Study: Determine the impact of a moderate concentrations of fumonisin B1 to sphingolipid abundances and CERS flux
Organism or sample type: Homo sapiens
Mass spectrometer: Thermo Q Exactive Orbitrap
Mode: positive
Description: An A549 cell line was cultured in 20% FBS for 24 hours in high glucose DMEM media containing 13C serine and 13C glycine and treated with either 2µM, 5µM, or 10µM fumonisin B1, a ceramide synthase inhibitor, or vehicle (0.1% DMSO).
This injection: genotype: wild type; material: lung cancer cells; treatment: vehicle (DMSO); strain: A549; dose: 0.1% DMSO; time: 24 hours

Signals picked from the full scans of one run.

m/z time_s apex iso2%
1527.121 687 3.6e6 -
707.597 688 6.7e7 8
705.591 688 6.0e7 -
771.573 688 4.2e6 -
643.565 688 3.1e6 -
920.622 688 2.7e6 -
1437.137 688 2.2e6 -
908.622 688 2.1e6 -
754.535 688 4.0e7 -
690.506 688 1.0e7 34
631.566 688 3.6e6 -
1452.100 688 3.4e6 38
1422.054 688 2.2e6 92
770.509 689 3.9e6 13
549.487 689 3.5e6 -
1483.940 689 3.0e6 -
1466.909 690 2.9e6 74
1538.116 691 7.3e6 -
1484.944 691 2.7e6 64
717.590 691 7.4e6 50
774.280 691 6.1e6 8
791.307 691 4.2e6 -
1490.116 692 2.3e7 49
746.286 692 2.1e7 5
770.569 692 6.5e6 -
763.311 692 4.1e6 -
806.569 692 1.2e8 -
1539.119 692 7.2e6 -
828.551 692 4.5e6 -
809.577 692 3.2e6 -
720.554 694 7.3e7 9
764.558 694 8.3e6 -
716.522 694 2.5e7 28
764.522 694 1.5e7 34
575.503 694 5.3e6 -
1478.117 694 5.1e6 40
819.585 694 3.4e6 -
1588.131 694 2.7e6 -
623.503 694 2.4e6 -
1540.131 695 3.0e7 47
1516.131 695 2.1e7 45
1564.132 695 1.5e7 -
1514.116 695 8.5e6 -
1502.115 695 3.2e6 -
1474.082 695 2.7e6 -
804.551 696 1.8e7 -
785.578 696 1.2e7 -
758.569 696 6.1e8 12
782.569 696 4.6e8 -
660.308 696 8.6e7 4
677.334 696 2.1e7 4
720.365 696 2.5e6 -
780.551 697 2.5e7 -
690.543 697 1.2e7 -
1566.143 697 7.5e6 -
1480.075 697 4.3e6 64
682.290 697 4.2e6 -
719.531 697 2.1e6 -
722.512 697 4.2e7 16
1522.083 697 4.2e6 72
1504.074 697 3.8e6 49
796.524 697 2.5e6 -
1614.147 697 2.3e6 -
1498.084 698 5.9e6 65
581.493 698 2.3e6 -
740.523 698 4.7e7 44
766.574 698 1.3e7 11
599.503 698 9.5e6 9
762.504 698 2.5e6 -
832.585 699 6.0e7 15
854.567 699 2.5e6 -
882.601 699 2.1e6 28
692.559 699 2.7e7 9
1590.147 699 4.6e6 -
710.512 699 3.1e6 22
1528.131 699 2.3e6 -
790.538 701 1.4e7 31
1567.151 701 6.5e6 -
1504.132 701 5.1e6 48
657.582 701 2.7e6 13
934.638 701 2.3e6 -
649.519 701 2.0e6 -
746.570 701 2.3e8 11
1554.148 701 7.6e6 48
1493.135 701 3.3e6 -
808.585 702 3.0e8 14
751.601 702 7.8e7 11
830.567 702 1.1e7 -
1616.164 702 5.5e6 59
1559.179 702 2.6e6 56
1592.162 702 5.5e6 50
1530.147 702 3.9e6 44
750.595 702 2.7e6 -
1525.101 702 2.1e6 -
1512.100 703 2.5e6 -
845.600 703 2.5e6 -
792.590 703 8.0e6 -
704.523 703 3.1e6 -
1574.115 703 3.1e6 84
568.535 703 2.8e6 -
709.554 704 1.3e7 9
766.538 704 8.6e7 43
858.601 704 5.3e6 -
788.520 704 3.5e6 -
1550.113 704 2.8e6 89
742.538 705 1.7e7 -
625.519 705 1.5e7 10
1532.068 705 2.9e6 98
601.519 705 3.9e6 10
674.512 706 9.2e6 14
859.604 706 3.1e6 -
736.529 706 2.4e6 -
743.542 707 8.2e6 15
780.590 707 2.2e6 -
784.585 707 2.0e8 13
716.559 707 2.8e7 -
832.264 707 7.0e6 -
1484.920 707 6.2e6 82
849.290 707 3.2e6 -
856.582 707 2.4e6 -
731.606 708 3.1e7 38
772.585 708 1.1e8 12
790.574 708 1.1e7 -
720.581 708 7.9e6 -
1194.818 708 6.8e6 34
794.568 708 4.3e6 -
820.586 708 3.5e6 -
740.556 708 3.0e6 -
1557.166 708 2.1e6 -
520.509 709 4.9e6 -
1518.148 709 7.8e6 -
1506.148 709 5.3e6 41
522.516 709 2.4e6 -
734.570 710 6.5e8 11
718.575 710 7.5e7 -
756.551 710 2.2e7 -
1500.097 710 2.7e6 -
793.555 710 2.1e6 -
1468.133 710 2.1e7 42
730.539 710 6.1e6 -
1452.137 710 5.1e6 43
821.602 710 2.1e6 -
1482.090 711 6.5e6 -
1569.166 711 3.3e6 -
607.508 711 2.6e6 -
748.527 711 5.9e7 18
792.553 711 3.6e6 -
1500.140 711 3.5e6 66
770.510 711 2.8e6 -
692.522 711 2.3e6 32
766.574 712 5.9e7 -
796.585 712 1.4e7 -
665.583 712 5.5e6 11
834.601 712 5.5e7 15
704.559 712 3.7e6 -
1472.049 712 3.0e6 62
766.677 713 1.4e7 9
742.574 713 1.2e7 -
1458.091 713 8.0e6 53
754.538 713 4.2e6 -
846.279 713 3.6e6 -
1485.956 713 3.6e6 86
1468.926 713 3.2e6 82
746.510 713 5.3e6 -
1526.155 713 3.7e6 -
1478.154 713 2.5e6 53
724.528 714 2.3e8 16
583.508 714 1.5e7 7
610.184 714 1.4e7 29
1448.048 714 1.4e7 59
1494.148 714 1.4e7 44
1508.105 714 4.5e6 -
816.590 714 4.1e6 -
706.574 714 5.0e6 -
1484.106 715 6.5e7 47
768.589 715 5.6e7 13
1528.170 715 7.8e6 43
1594.178 715 3.0e6 -
1505.172 715 2.9e6 -
823.605 715 2.4e6 -
1506.092 715 2.2e6 -
1544.161 715 5.6e6 -
1571.182 715 5.6e6 -
1532.160 715 3.6e6 -
1534.121 715 3.0e6 -
553.568 716 1.2e7 8
571.579 716 5.6e6 -
771.574 716 2.1e6 -
760.585 716 2.7e9 13
760.304 716 6.9e8 4
1520.163 716 2.4e8 46
777.327 716 2.2e8 5
782.567 716 5.3e7 -
744.591 716 2.1e7 12
774.542 716 7.0e6 -
700.528 716 6.0e6 -
822.601 716 4.9e6 -
1504.167 716 3.3e6 -
1461.107 716 2.8e6 -
798.258 716 2.3e6 -
